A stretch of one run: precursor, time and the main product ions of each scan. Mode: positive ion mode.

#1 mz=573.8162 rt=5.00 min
171.1467 : 100 / 455.2598 : 64 / 344.1776 : 61 / 474.7464 : 61 / 342.1771 : 56 / 199.1055 : 51 / 227.0992 : 51 / 217.1314 : 45 / 245.1260 : 43 / 472.2888 : 37 / 475.2479 : 36 / 199.1423 : 29 / 427.2637 : 29 / 120.0780 : 26 / 229.1156 : 25 / 555.3229 : 24 / 195.1116 : 24 / 426.2148 : 23 / 358.2074 : 19 / 456.2640 : 18 / 486.2700 : 15 / 425.2103 : 15 / 167.1165 : 14 / 292.1671 : 13 / 118.0826 : 13 / 326.1698 : 13 / 343.1882 : 13 / 126.0527 : 12 / 172.1501 : 12 / 345.1840 : 12 / 359.2081 : 11 / 229.1471 : 11 / 228.1064 : 10 / 475.7552 : 10 / 473.2997 : 10 / 209.0892 : 10

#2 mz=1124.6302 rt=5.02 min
926.4886 : 100 / 1124.6305 : 88 / 781.4534 : 50 / 927.4924 : 49 / 583.3182 : 49 / 782.4548 : 24 / 584.3218 : 16 / 455.2603 : 15 / 928.4933 : 14 / 344.1796 : 13 / 342.1772 : 13 / 472.2385 : 11 / 653.3937 : 9 / 682.3854 : 7 / 555.3252 : 6 / 454.2274 : 6 / 783.4600 : 5 / 585.3211 : 5 / 456.2641 : 5 / 654.4003 : 4 / 486.2658 : 4

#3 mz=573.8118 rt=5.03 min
171.1477 : 100 / 474.7433 : 60 / 227.1023 : 59 / 199.1077 : 57 / 217.1326 : 55 / 344.1807 : 51 / 245.1267 : 50 / 455.2608 : 48 / 475.2452 : 44 / 342.1837 : 42 / 472.2914 : 35 / 229.1498 : 30 / 229.1203 : 26 / 199.1434 : 26 / 426.2106 : 21 / 183.1490 : 21 / 120.0786 : 20 / 326.1691 : 20 / 211.1451 : 20 / 555.3216 : 20 / 456.2664 : 19 / 427.2723 : 18 / 475.7503 : 18 / 244.1255 : 17 / 230.1128 : 16 / 195.1136 : 16 / 136.0773 : 16 / 358.2158 : 15 / 486.2693 : 15 / 473.2910 : 14 / 246.1294 : 13 / 118.0838 : 13 / 428.2777 : 12 / 345.1852 : 12 / 247.1332 : 12 / 200.1123 : 11

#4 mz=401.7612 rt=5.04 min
251.1477 : 100 / 110.0680 : 62 / 166.0608 : 59 / 223.1542 : 41 / 229.1535 : 39 / 234.1211 : 37 / 364.2339 : 35 / 178.1307 : 27 / 261.1317 : 23 / 183.1458 : 21 / 249.0937 : 21 / 221.1010 : 19 / 279.1491 : 17 / 376.1951 : 15 / 233.1326 : 14 / 252.1490 : 12 / 211.1402 : 11 / 138.0622 : 11 / 136.0740 : 10 / 86.0958 : 8 / 365.2418 : 7 / 224.1596 : 7 / 235.1404 : 7 / 362.1753 : 7 / 235.1233 : 7 / 230.1487 : 6 / 346.2249 : 5 / 205.1412 : 5 / 190.1248 : 5 / 167.0569 : 4 / 262.1392 : 4

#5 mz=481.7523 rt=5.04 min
120.0775 : 100 / 110.0705 : 41 / 217.1357 : 39 / 227.0942 : 38 / 245.1244 : 31 / 326.1716 : 30 / 183.1456 : 28 / 229.1628 : 27 / 223.1592 : 18 / 197.1284 : 16 / 169.0964 : 16 / 211.1388 : 16 / 185.1687 : 15 / 162.1021 : 14 / 237.1376 : 13 / 229.1106 : 12 / 277.1301 : 12 / 243.1461 : 12 / 138.0645 : 11 / 251.1507 : 11 / 284.1248 : 11 / 472.2390 : 11 / 233.1176 : 10 / 266.1189 : 10 / 393.2474 : 10 / 363.1853 : 10 / 249.1573 : 10 / 327.1795 : 10 / 166.0720 : 10 / 178.0921 : 9 / 178.1261 : 9 / 349.1675 : 9 / 223.0951 : 9 / 339.2010 : 9 / 155.0932 : 9 / 245.0947 : 9

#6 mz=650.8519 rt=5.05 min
230.1150 : 100 / 201.1262 : 40 / 337.2233 : 33 / 173.1278 : 32 / 155.0798 : 29 / 183.1478 : 27 / 365.2181 : 19 / 213.0859 : 19 / 300.1840 : 18 / 231.1138 : 17 / 244.1349 : 16 / 217.1239 : 15 / 245.1234 : 15 / 229.1547 : 13 / 252.1401 : 12 / 136.0750 : 11 / 594.3238 : 10 / 594.2679 : 9 / 235.1466 : 8 / 211.1235 : 8 / 185.1590 : 8 / 213.1168 : 8 / 399.2040 : 8 / 213.1551 : 7 / 227.1083 : 7 / 127.0895 : 7 / 233.1245 : 7 / 338.2199 : 7 / 226.1262 : 7 / 240.1660 : 7 / 202.1098 : 6 / 147.0712 : 6 / 342.2142 : 6 / 211.1435 : 6 / 263.1238 : 6 / 609.3314 : 6

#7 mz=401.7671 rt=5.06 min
251.1465 : 100 / 166.0663 : 36 / 110.0685 : 34 / 223.1541 : 32 / 183.1484 : 32 / 229.1512 : 27 / 234.1334 : 26 / 364.2383 : 23 / 249.0917 : 21 / 261.1287 : 18 / 233.1452 : 16 / 86.0913 : 15 / 221.1047 : 13 / 251.1924 : 12 / 363.1841 : 12 / 362.1788 : 12 / 252.1531 : 11 / 116.0770 : 11 / 221.1316 : 11 / 376.2044 : 10 / 211.1404 : 10 / 223.1228 : 9 / 183.1230 : 9 / 334.2017 : 8 / 224.1555 : 8 / 279.1536 : 8 / 377.2104 : 7 / 233.1131 : 7 / 250.1297 : 6 / 249.1403 : 6 / 216.1080 : 6 / 178.1359 : 6 / 316.2044 : 6 / 235.1225 : 6 / 230.1377 : 6 / 282.1472 : 6

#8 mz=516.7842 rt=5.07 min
171.0742 : 100 / 110.0687 : 91 / 116.0673 : 88 / 348.2005 : 77 / 219.0739 : 65 / 183.1467 : 56 / 392.2305 : 44 / 223.1482 : 38 / 279.1401 : 37 / 211.1431 : 35 / 251.1467 : 32 / 217.1288 : 31 / 245.1182 : 30 / 229.1583 : 29 / 461.2874 : 28 / 247.0708 : 28 / 120.0775 : 25 / 261.1289 : 22 / 349.2078 : 20 / 227.1026 : 20 / 342.1764 : 20 / 195.1140 : 19 / 126.0497 : 17 / 344.1230 : 17 / 252.1514 : 17 / 393.2430 : 16 / 136.0748 : 16 / 472.2965 : 14 / 218.1328 : 14 / 455.2668 : 14 / 376.1903 : 14 / 433.2853 : 13 / 233.1435 : 13 / 171.1426 : 13 / 345.1364 : 12 / 155.0755 : 12

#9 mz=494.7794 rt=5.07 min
217.1290 : 100 / 136.0744 : 95 / 229.1522 : 92 / 155.0792 : 68 / 245.1328 : 68 / 183.1474 : 57 / 120.0773 : 56 / 116.0673 : 50 / 171.1474 : 47 / 110.0729 : 44 / 127.0839 : 41 / 337.2178 : 38 / 399.1965 : 33 / 383.2271 : 30 / 167.0706 : 25 / 252.1387 : 22 / 252.1237 : 21 / 212.0979 : 21 / 211.1402 : 20 / 217.1646 : 20 / 263.1317 : 19 / 197.1230 : 19 / 302.1471 : 18 / 218.1268 : 17 / 246.1233 : 17 / 226.1222 : 17 / 230.1527 : 17 / 284.1212 : 17 / 129.0876 : 16 / 235.1107 : 16 / 261.1293 : 16 / 223.1492 : 16 / 233.1145 : 15 / 240.1687 : 15 / 169.1236 : 15 / 244.1257 : 15

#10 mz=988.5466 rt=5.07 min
383.2245 : 100 / 365.2137 : 65 / 627.3456 : 63 / 986.5226 : 61 / 480.2791 : 57 / 229.1491 : 55 / 988.5458 : 54 / 384.2271 : 29 / 245.1233 : 24 / 724.3986 : 23 / 790.4029 : 21 / 286.1747 : 21 / 217.1267 : 20 / 628.3533 : 20 / 337.2217 : 20 / 530.2885 : 19 / 230.1100 : 17 / 360.1830 : 16 / 725.4086 : 15 / 527.2782 : 15 / 481.2867 : 14 / 362.2073 : 13 / 533.2692 : 13 / 399.1938 : 12 / 985.5215 : 12 / 230.1558 : 12 / 366.2167 : 12 / 252.1398 : 11 / 211.1417 : 11 / 244.1282 : 11 / 985.4841 : 11 / 609.3334 : 11 / 408.1911 : 10 / 741.3971 : 10 / 155.0799 : 10 / 872.4718 : 10

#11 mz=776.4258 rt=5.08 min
245.1127 : 100 / 583.3245 : 27 / 230.1134 : 20 / 725.4204 : 18 / 246.1159 : 15 / 296.1957 : 13 / 197.1297 : 11 / 726.4211 : 11 / 331.1610 : 11 / 455.2656 : 10 / 584.3263 : 10 / 342.1765 : 9 / 707.4069 : 8 / 244.1289 : 7 / 355.1643 : 7 / 708.4167 : 7 / 626.3541 : 6 / 395.2674 : 6 / 169.1313 : 6 / 298.1823 : 5 / 120.0774 : 5 / 496.3058 : 5 / 119.0785 : 5 / 215.1379 : 5 / 397.2379 : 5 / 430.2308 : 5 / 229.1523 : 5 / 472.2909 : 4 / 183.1501 : 4 / 530.2943 : 4 / 555.3259 : 4 / 217.1319 : 4

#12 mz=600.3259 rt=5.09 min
337.2216 : 100 / 212.1013 : 81 / 136.0743 : 74 / 329.1787 : 65 / 183.1478 : 62 / 235.1396 : 54 / 245.1263 : 50 / 155.0801 : 49 / 365.2121 : 44 / 232.1300 : 39 / 263.1360 : 39 / 217.1314 : 37 / 338.2231 : 30 / 213.0845 : 28 / 252.1312 : 27 / 184.1074 : 25 / 215.1034 : 22 / 312.1502 : 21 / 229.1527 : 21 / 169.1335 : 20 / 360.1865 : 20 / 330.1850 : 20 / 266.1506 : 19 / 329.1138 : 19 / 344.1827 : 18 / 167.0811 : 17 / 229.1219 : 17 / 184.1483 : 16 / 143.1161 : 16 / 240.1743 : 15 / 236.1452 : 14 / 211.1334 : 14 / 329.2387 : 13 / 227.0994 : 13 / 366.2148 : 13 / 337.2882 : 13

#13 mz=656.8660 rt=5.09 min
230.1143 : 100 / 244.1281 : 31 / 183.1462 : 30 / 213.1598 : 30 / 337.2317 : 23 / 365.2245 : 22 / 217.1344 : 21 / 185.1647 : 20 / 312.2309 : 16 / 245.1097 : 15 / 365.1924 : 14 / 229.1624 : 14 / 211.1384 : 14 / 86.0988 : 13 / 213.0840 : 13 / 212.1050 : 13 / 399.2108 : 12 / 337.1834 : 12 / 155.0858 : 11 / 342.1985 : 11 / 127.0858 : 11 / 594.3391 : 10 / 110.0697 : 9 / 136.0672 : 9 / 344.1722 : 9 / 261.1388 : 9 / 263.1316 : 9 / 610.3352 : 8 / 169.1307 : 8 / 231.1136 : 8 / 397.2291 : 8 / 342.2353 : 8 / 609.2584 : 8 / 167.0804 : 8 / 326.1507 : 8 / 175.0677 : 8

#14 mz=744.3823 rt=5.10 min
183.1481 : 100 / 229.1512 : 88 / 344.1862 : 78 / 245.1317 : 67 / 199.1085 : 64 / 212.0960 : 59 / 217.1347 : 57 / 215.1353 : 55 / 211.1406 : 50 / 244.1299 : 49 / 230.1140 : 45 / 167.0799 : 44 / 229.1172 : 36 / 342.2424 : 33 / 344.1427 : 26 / 227.0999 : 26 / 546.2572 : 24 / 136.0710 : 23 / 230.1511 : 23 / 314.1431 : 22 / 553.3395 : 22 / 397.1911 : 21 / 185.1009 : 21 / 309.1515 : 20 / 422.2438 : 20 / 730.2855 : 20 / 741.4048 : 19 / 302.1976 : 19 / 326.1698 : 19 / 197.1245 : 19 / 171.0752 : 19 / 640.3522 : 19 / 120.0810 : 18 / 534.2111 : 18 / 116.0651 : 18 / 217.0796 : 18

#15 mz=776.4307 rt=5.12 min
245.1134 : 100 / 583.3230 : 27 / 296.1966 : 22 / 230.1128 : 21 / 197.1280 : 17 / 455.2626 : 15 / 342.1803 : 14 / 331.1605 : 13 / 725.4224 : 12 / 246.1164 : 11 / 584.3289 : 10 / 169.1323 : 9 / 707.4096 : 8 / 472.2940 : 8 / 395.2658 : 7 / 397.2426 : 7 / 427.2694 : 7 / 626.3485 : 7 / 217.1342 : 6 / 298.1756 : 6 / 355.1586 : 6 / 555.3277 : 6 / 486.2695 : 5 / 726.4224 : 5 / 120.0794 : 5 / 608.3422 : 5 / 209.0901 : 5 / 148.0598 : 5 / 358.2101 : 5 / 496.3127 : 4 / 456.2693 : 4

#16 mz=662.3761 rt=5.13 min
245.1129 : 100 / 397.2421 : 22 / 496.3114 : 19 / 583.3221 : 17 / 298.1762 : 16 / 455.2670 : 12 / 342.1811 : 12 / 246.1138 : 11 / 197.1302 : 8 / 199.1066 : 8 / 355.1648 : 6 / 398.2491 : 6 / 296.1975 : 6 / 584.3256 : 5 / 472.2890 : 5 / 369.2459 : 5 / 395.2629 : 5 / 427.2622 : 4 / 497.3112 : 4 / 555.3247 : 4

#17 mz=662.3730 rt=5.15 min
245.1142 : 100 / 583.3213 : 20 / 397.2478 : 19 / 496.3147 : 18 / 298.1769 : 16 / 455.2682 : 15 / 229.1526 : 14 / 246.1147 : 12 / 169.1368 : 10 / 342.1862 : 10 / 199.1098 : 9 / 197.1294 : 9 / 584.3237 : 8 / 185.1648 : 7 / 476.2692 : 6 / 296.1956 : 6 / 280.1681 : 6 / 355.1586 : 6 / 497.3208 : 5 / 472.2921 : 5 / 297.1898 : 5 / 593.3643 : 5 / 555.3386 : 5 / 344.1876 : 5 / 556.3340 : 5 / 181.0973 : 5 / 369.2484 : 5 / 358.2132 : 4 / 213.1581 : 4 / 209.0940 : 4 / 407.2079 : 4 / 468.3191 : 4 / 217.1313 : 4 / 427.2783 : 4

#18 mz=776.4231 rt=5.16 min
245.1151 : 100 / 230.1152 : 25 / 428.2328 : 25 / 583.3379 : 23 / 331.1634 : 16 / 244.1389 : 16 / 455.2739 : 16 / 725.4235 : 15 / 215.1409 : 15 / 584.3393 : 13 / 197.1396 : 12 / 183.1478 : 11 / 155.0874 : 11 / 296.1905 : 11 / 246.1228 : 11 / 344.1905 : 10 / 342.1867 : 10 / 227.1042 : 10 / 217.1383 : 10 / 298.1694 : 10 / 707.4326 : 10 / 229.1577 : 10 / 774.4732 : 10 / 395.2773 : 10 / 725.3696 : 9 / 229.1354 : 9 / 230.1582 : 9 / 774.3840 : 9 / 337.2255 : 9 / 169.1357 : 8 / 312.1866 : 8 / 555.3463 : 8 / 213.0988 : 8 / 527.2694 : 8 / 211.1420 : 8 / 212.1064 : 8

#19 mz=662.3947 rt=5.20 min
229.1542 : 100 / 245.1133 : 58 / 244.1300 : 58 / 169.1316 : 30 / 211.1442 : 28 / 185.1597 : 28 / 183.1482 : 25 / 197.1276 : 25 / 476.2541 : 23 / 230.1107 : 23 / 363.1758 : 21 / 223.1548 : 20 / 213.1571 : 18 / 251.1517 : 17 / 147.0736 : 15 / 110.0691 : 14 / 217.1319 : 14 / 310.2116 : 13 / 246.1267 : 12 / 280.1624 : 11 / 455.2640 : 11 / 461.2868 : 9 / 86.0979 : 9 / 583.3350 : 9 / 227.1064 : 9 / 226.1167 : 9 / 198.1221 : 8 / 407.1945 : 8 / 215.1278 : 8 / 213.0833 : 8 / 457.7753 : 8 / 230.1555 : 8 / 556.3303 : 8 / 337.2202 : 8 / 462.2822 : 8 / 116.0701 : 7

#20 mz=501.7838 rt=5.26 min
229.1528 : 100 / 185.1627 : 47 / 217.1321 : 43 / 136.0733 : 39 / 383.2248 : 34 / 245.1259 : 33 / 155.0802 : 25 / 286.1740 : 24 / 213.1593 : 21 / 261.1227 : 15 / 399.2000 : 13 / 230.1568 : 12 / 233.1264 : 11 / 183.1474 : 10 / 127.0854 : 9 / 211.1434 : 9 / 384.2302 : 9 / 120.0792 : 8 / 218.1349 : 8 / 240.1667 : 8 / 358.2101 : 7 / 376.2218 : 7 / 268.1617 : 6 / 287.1728 : 5 / 408.1888 : 5 / 246.1280 : 5 / 400.2019 : 5 / 86.0943 : 4 / 186.1664 : 4 / 337.2195 : 4 / 473.2704 : 4 / 235.1414 : 4 / 365.2147 : 4

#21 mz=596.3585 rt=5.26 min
244.1279 : 100 / 245.1277 : 28 / 554.3299 : 24 / 441.2474 : 22 / 147.0766 : 20 / 342.1775 : 15 / 344.1952 : 12 / 413.2507 : 10 / 217.1347 : 10 / 227.1040 : 9 / 171.1472 : 9 / 229.1567 : 8 / 130.0507 : 8 / 183.1433 : 8 / 120.0796 : 7 / 116.0698 : 7 / 442.2502 : 7 / 455.2643 : 6 / 526.3372 : 6 / 245.0533 : 6 / 197.1281 : 6 / 393.6630 : 6 / 553.3391 : 6 / 326.1995 : 5 / 383.2180 : 5 / 127.0848 : 5 / 171.1117 : 5 / 195.1129 : 5 / 155.0802 : 5 / 199.1515 : 5 / 527.3437 : 4 / 215.1348 : 4 / 302.1480 : 4 / 359.2090 : 4 / 244.0508 : 4 / 458.2891 : 4

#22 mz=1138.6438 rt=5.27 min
1138.6537 : 100 / 940.5143 : 72 / 233.1275 : 51 / 910.5320 : 45 / 781.4522 : 41 / 583.3219 : 32 / 941.5062 : 31 / 376.1833 : 30 / 730.4125 : 28 / 827.4135 : 26 / 261.1212 : 26 / 584.3243 : 22 / 229.1545 : 22 / 632.3067 : 20 / 455.2616 : 20 / 389.1787 : 19 / 911.5430 : 19 / 747.3674 : 19 / 502.2646 : 18 / 785.3167 : 17 / 344.1965 : 16 / 782.4512 : 16 / 786.3297 : 16 / 731.4044 : 14 / 894.5439 : 14 / 895.5462 : 14 / 358.1925 : 13 / 912.5289 : 13 / 654.3958 : 13 / 469.2432 : 12 / 926.4936 : 12 / 769.3444 : 12 / 698.3783 : 11 / 230.1124 : 11 / 245.1288 : 11 / 604.3098 : 11

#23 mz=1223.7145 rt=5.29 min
1223.7050 : 100 / 926.4936 : 100 / 880.5239 : 67 / 927.4930 : 51 / 583.3179 : 46 / 881.5292 : 39 / 752.4685 : 18 / 455.2616 : 18 / 584.3212 : 16 / 928.4907 : 15 / 472.2372 : 13 / 342.1782 : 11 / 753.4724 : 11 / 682.3847 : 10 / 344.1775 : 9 / 882.5394 : 9 / 1025.5574 : 9 / 639.3823 : 8 / 395.2646 : 7 / 1026.5624 : 7 / 454.2175 : 6 / 781.4541 : 6 / 585.3168 : 6 / 456.2592 : 5 / 683.3856 : 5 / 554.3223 : 4 / 486.2678 : 4 / 555.3253 : 4

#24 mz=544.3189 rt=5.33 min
229.1518 : 100 / 155.0818 : 87 / 116.0688 : 84 / 173.1270 : 76 / 127.0853 : 60 / 211.1088 : 57 / 201.1259 : 50 / 383.2317 : 46 / 110.0681 : 45 / 348.2021 : 40 / 183.1472 : 40 / 211.1402 : 35 / 217.1329 : 32 / 136.0748 : 26 / 392.2378 : 26 / 279.1425 : 25 / 461.2849 : 25 / 325.1503 : 24 / 261.1272 : 24 / 300.1931 : 23 / 245.1284 : 22 / 223.1513 : 22 / 454.1990 : 21 / 251.1517 : 21 / 233.1274 : 20 / 342.1789 : 20 / 120.0792 : 19 / 230.1575 : 18 / 453.2143 : 17 / 399.2064 : 17 / 349.2047 : 17 / 244.0918 : 16 / 286.1745 : 14 / 343.1588 : 14 / 252.1381 : 14 / 156.0778 : 13

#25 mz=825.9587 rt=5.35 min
344.1813 : 100 / 583.3249 : 55 / 227.1025 : 51 / 230.1132 : 41 / 296.1967 : 35 / 199.1077 : 31 / 725.4188 : 31 / 197.1279 : 27 / 455.2649 : 26 / 229.1176 : 22 / 331.1611 : 21 / 342.1800 : 19 / 584.3273 : 19 / 345.1844 : 17 / 707.4059 : 17 / 395.2652 : 15 / 169.1320 : 15 / 626.3503 : 15 / 726.4210 : 13 / 397.2440 : 13 / 247.1286 : 12 / 245.1270 : 11 / 555.3279 : 11 / 472.2912 : 11 / 298.1754 : 10 / 608.3417 : 10 / 427.2700 : 10 / 454.2286 : 9 / 496.3126 : 9 / 708.4072 : 9 / 486.2709 : 9 / 527.2806 : 8 / 217.1319 : 8 / 120.0795 : 8 / 358.2144 : 7 / 456.2681 : 7

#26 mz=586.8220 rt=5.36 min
583.3224 : 100 / 455.2666 : 70 / 342.1826 : 64 / 120.0796 : 59 / 392.1826 : 58 / 245.1225 : 58 / 183.1480 : 44 / 171.1469 : 42 / 231.1208 : 38 / 227.1013 : 37 / 229.1525 : 36 / 199.1086 : 36 / 244.1327 : 35 / 211.1472 : 34 / 427.2716 : 31 / 217.1367 : 30 / 166.0849 : 27 / 584.3331 : 26 / 472.2899 : 26 / 247.1405 : 26 / 277.1176 : 25 / 456.2692 : 23 / 219.1463 : 22 / 555.3274 : 20 / 259.1166 : 20 / 428.2769 : 17 / 246.1197 : 17 / 209.0930 : 16 / 558.0280 : 16 / 326.1763 : 15 / 556.3258 : 15 / 360.1926 : 14 / 486.2696 : 14 / 197.1316 : 14 / 374.1763 : 14 / 215.1382 : 14

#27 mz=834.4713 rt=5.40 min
344.1822 : 100 / 230.1130 : 47 / 583.3214 : 39 / 725.4147 : 38 / 227.1028 : 32 / 199.1063 : 28 / 197.1281 : 27 / 707.4062 : 24 / 296.1971 : 22 / 331.1617 : 22 / 244.1294 : 21 / 345.1812 : 19 / 626.3517 : 18 / 726.4271 : 16 / 229.1168 : 14 / 229.1541 : 13 / 455.2650 : 13 / 245.1296 : 13 / 395.2686 : 12 / 527.2781 : 10 / 708.4061 : 10 / 584.3251 : 10 / 342.1795 : 9 / 169.1307 : 9 / 682.3936 : 8 / 217.1339 : 8 / 472.2900 : 8 / 326.1673 : 7 / 297.2003 : 7 / 397.2445 : 7 / 215.1395 : 6 / 430.2279 : 6 / 496.3142 : 6 / 195.0722 : 6 / 821.4166 : 6 / 598.3600 : 6

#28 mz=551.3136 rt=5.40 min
438.1631 : 100 / 533.2418 : 76 / 200.1379 : 65 / 229.1529 : 64 / 245.1256 : 63 / 420.1513 : 62 / 217.1317 : 51 / 244.1315 : 43 / 183.1481 : 40 / 211.1429 : 38 / 251.1359 : 37 / 305.0854 : 36 / 213.1614 : 33 / 505.2404 : 31 / 323.0918 : 30 / 197.1298 : 29 / 342.1801 : 27 / 439.1609 : 26 / 534.2417 : 26 / 169.1340 : 25 / 383.2258 : 25 / 120.0791 : 25 / 227.1018 : 23 / 246.1314 : 23 / 185.1643 : 22 / 455.2614 : 22 / 136.0725 : 21 / 154.0848 : 20 / 183.1137 : 19 / 263.1350 : 19 / 195.1077 : 18 / 341.1072 : 18 / 155.1187 : 17 / 486.2645 : 17 / 230.1107 : 17 / 310.2119 : 16

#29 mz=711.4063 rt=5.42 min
344.1818 : 100 / 199.1073 : 88 / 227.1027 : 85 / 298.1760 : 61 / 397.2450 : 53 / 229.1180 : 47 / 496.3137 : 43 / 455.2643 : 35 / 342.1809 : 34 / 583.3241 : 34 / 197.1290 : 24 / 245.1281 : 19 / 296.1965 : 19 / 427.2718 : 18 / 345.1860 : 17 / 120.0788 : 16 / 369.2492 : 16 / 247.1288 : 15 / 398.2487 : 14 / 472.2917 : 14 / 584.3264 : 12 / 169.1328 : 12 / 217.1321 : 12 / 280.1674 : 11 / 183.1121 : 11 / 326.1719 : 11 / 497.3179 : 11 / 86.0947 : 10 / 171.1121 : 10 / 200.1099 : 10 / 297.1906 : 10 / 101.0689 : 10 / 209.0916 : 9 / 299.1797 : 9 / 181.0970 : 9 / 228.1053 : 9

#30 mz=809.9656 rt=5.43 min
360.1917 : 100 / 263.1393 : 38 / 361.1961 : 21 / 200.1387 : 7 / 638.3522 : 7 / 264.1400 : 7 / 308.1992 : 4

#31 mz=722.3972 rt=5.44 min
344.1817 : 100 / 229.1514 : 77 / 217.1337 : 48 / 199.1071 : 39 / 244.1329 : 31 / 169.1367 : 30 / 229.1204 : 29 / 296.2023 : 29 / 298.1773 : 29 / 583.3417 : 28 / 245.1253 : 28 / 496.3115 : 27 / 227.1035 : 25 / 211.1429 : 24 / 397.2417 : 24 / 583.3121 : 23 / 230.1118 : 23 / 197.1241 : 21 / 342.1849 : 21 / 183.1573 : 20 / 226.1393 : 20 / 383.2292 : 18 / 200.1182 : 17 / 212.1091 : 16 / 215.1388 : 16 / 369.2562 : 16 / 337.2339 : 16 / 365.2329 : 15 / 680.8427 : 15 / 455.2798 : 15 / 230.1526 : 15 / 409.1453 : 15 / 455.2274 : 14 / 497.3165 : 14 / 299.1805 : 13 / 147.0668 : 13

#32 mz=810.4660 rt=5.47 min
360.1927 : 100 / 263.1393 : 75 / 361.1959 : 22 / 244.1286 : 18 / 264.1437 : 12 / 200.1394 : 11 / 638.3529 : 9 / 197.1295 : 7 / 308.1958 : 6 / 169.1334 : 6 / 195.1110 : 6 / 409.2461 : 6 / 537.3085 : 5 / 228.1345 : 5 / 229.1492 : 5 / 215.1379 : 5 / 126.0533 : 5

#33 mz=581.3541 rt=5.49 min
229.1548 : 100 / 235.1442 : 40 / 110.0693 : 33 / 461.2916 : 26 / 201.1256 : 23 / 136.0773 : 22 / 183.1448 : 19 / 211.1441 : 15 / 230.1594 : 14 / 360.1944 : 13 / 197.1288 : 13 / 233.1363 : 12 / 115.0853 : 12 / 251.1516 : 12 / 120.0767 : 12 / 226.1123 : 11 / 392.2298 : 11 / 244.1265 : 11 / 348.2035 : 11 / 337.2226 : 10 / 227.1012 : 10 / 252.1350 : 9 / 426.2199 : 9 / 262.1349 : 9 / 326.2106 : 8 / 200.1393 : 8 / 215.1359 : 8 / 223.1589 : 8 / 467.2813 : 8 / 127.0863 : 7 / 479.2425 : 7 / 207.1047 : 7 / 246.1311 : 7 / 269.1670 : 7 / 564.2159 : 7 / 263.1423 : 7

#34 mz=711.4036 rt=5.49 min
344.1824 : 100 / 227.1027 : 80 / 229.1537 : 70 / 199.1100 : 47 / 215.1398 : 35 / 244.1253 : 35 / 211.1453 : 32 / 230.1592 : 31 / 183.1477 : 30 / 245.1160 : 29 / 251.1486 : 27 / 280.1650 : 26 / 455.2655 : 22 / 230.1133 : 21 / 520.3241 : 19 / 197.1305 : 19 / 183.1119 : 18 / 360.1974 : 18 / 583.3153 : 16 / 120.0793 : 16 / 473.2501 : 16 / 86.0976 : 16 / 229.1160 : 15 / 246.1329 : 15 / 263.1371 : 15 / 549.2807 : 15 / 365.2190 : 15 / 217.1162 : 15 / 200.1366 : 15 / 308.1889 : 15 / 223.1629 : 14 / 520.3575 : 14 / 235.1419 : 14 / 226.1115 : 14 / 169.0934 : 14 / 337.2241 : 14

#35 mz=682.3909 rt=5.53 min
360.1911 : 100 / 263.1398 : 96 / 340.1622 : 44 / 361.1962 : 35 / 453.2468 : 33 / 229.1544 : 32 / 197.1268 : 27 / 226.1168 : 26 / 653.3649 : 20 / 296.1949 : 19 / 638.3362 : 17 / 217.1332 : 16 / 173.1253 : 15 / 169.1289 : 15 / 211.1458 : 15 / 195.1100 : 14 / 522.2604 : 14 / 215.1390 : 13 / 230.1115 : 13 / 341.1642 : 12 / 425.2548 : 11 / 245.1232 : 11 / 537.2955 : 11 / 308.1938 : 11 / 344.1801 : 11 / 426.2404 : 11 / 545.8019 : 11 / 183.1502 : 10 / 201.1278 : 10 / 313.1937 : 10 / 620.3358 : 10 / 298.1796 : 10 / 635.3557 : 10 / 540.2735 : 9 / 397.2398 : 9 / 314.1668 : 9

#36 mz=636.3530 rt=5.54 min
583.3243 : 100 / 120.0794 : 81 / 227.1021 : 73 / 584.3317 : 65 / 199.1056 : 56 / 217.1314 : 54 / 455.2602 : 51 / 166.0881 : 50 / 229.1527 : 50 / 171.1480 : 45 / 226.1153 : 45 / 116.0682 : 45 / 373.1886 : 43 / 245.1245 : 43 / 265.1555 : 42 / 342.1812 : 32 / 472.2897 : 29 / 169.1328 : 29 / 405.2202 : 27 / 487.2733 : 25 / 228.1069 : 23 / 261.1161 : 23 / 326.1704 : 22 / 199.1369 : 21 / 197.1314 : 21 / 486.2857 : 20 / 458.2773 : 20 / 569.3051 : 19 / 233.1341 : 19 / 358.2015 : 19 / 491.2522 : 18 / 374.1904 : 18 / 136.0730 : 18 / 585.3318 : 17 / 310.2098 : 16 / 422.2457 : 15

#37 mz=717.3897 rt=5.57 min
245.1133 : 100 / 169.1327 : 54 / 409.2070 : 47 / 229.1551 : 45 / 381.2135 : 33 / 583.3193 : 31 / 310.1395 : 31 / 455.2631 : 28 / 197.1266 : 27 / 342.1810 : 26 / 120.0792 : 22 / 508.2763 : 19 / 183.1474 : 18 / 227.1035 : 18 / 217.1326 : 17 / 292.1328 : 17 / 427.2668 : 16 / 246.1181 : 15 / 555.3257 : 14 / 136.0727 : 13 / 472.2892 : 13 / 86.0950 : 13 / 296.1985 : 12 / 584.3259 : 11 / 480.2726 : 11 / 195.1132 : 10 / 337.2223 : 10 / 486.2716 : 10 / 155.0806 : 10 / 358.2130 : 9 / 344.1854 : 9 / 148.0566 : 8 / 306.1470 : 8 / 410.2149 : 8 / 382.2144 : 8 / 211.1427 : 8

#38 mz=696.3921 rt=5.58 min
245.1138 : 100 / 200.1393 : 48 / 583.3226 : 33 / 342.1815 : 22 / 638.3535 : 16 / 455.2643 : 16 / 584.3282 : 14 / 228.1349 : 12 / 246.1164 : 11 / 472.2893 : 10 / 217.1318 : 10 / 120.0793 : 10 / 195.1116 : 9 / 427.2740 : 9 / 537.3065 : 9 / 308.1972 : 9 / 620.3374 : 7 / 409.2460 : 7 / 183.1119 : 7 / 486.2699 : 6 / 155.1155 : 6 / 358.2108 : 6 / 555.3312 : 6 / 141.1005 : 6 / 126.0548 : 6 / 169.1311 : 6 / 343.1865 : 6 / 639.3471 : 5 / 456.2696 : 5 / 197.1265 : 5 / 211.1418 : 5 / 148.0588 : 5 / 201.1424 : 4 / 296.1928 : 4

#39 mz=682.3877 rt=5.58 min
263.1400 : 100 / 360.1919 : 64 / 229.1531 : 54 / 183.1480 : 52 / 217.1323 : 36 / 169.1337 : 35 / 120.0792 : 34 / 197.1270 : 34 / 453.2439 : 29 / 215.1373 : 28 / 226.1156 : 27 / 211.1422 : 27 / 245.1292 : 26 / 337.2223 : 24 / 230.1149 : 23 / 86.0935 : 22 / 199.1073 : 22 / 296.1932 : 22 / 227.1048 : 21 / 342.1818 : 19 / 340.1623 : 19 / 173.1275 : 19 / 244.1292 : 17 / 229.1241 : 15 / 325.1412 : 15 / 344.1785 : 15 / 583.3213 : 15 / 195.1118 : 14 / 155.0799 : 14 / 361.1943 : 14 / 455.2679 : 13 / 230.1584 : 13 / 264.1421 : 13 / 326.1434 : 13 / 391.2280 : 13 / 425.2459 : 12

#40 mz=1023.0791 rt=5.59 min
360.1919 : 100 / 361.1923 : 27 / 263.1390 : 20 / 653.3598 : 14 / 245.1142 : 14 / 453.2459 : 8 / 654.3514 : 6 / 583.3283 : 5 / 344.1794 : 5 / 933.5375 : 4

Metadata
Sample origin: Staphylococcus aureus
MS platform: impact
Time: 3.00 h
Method: positive polarity, MS2
Medium: CA-MHB
Strain: D592
Project: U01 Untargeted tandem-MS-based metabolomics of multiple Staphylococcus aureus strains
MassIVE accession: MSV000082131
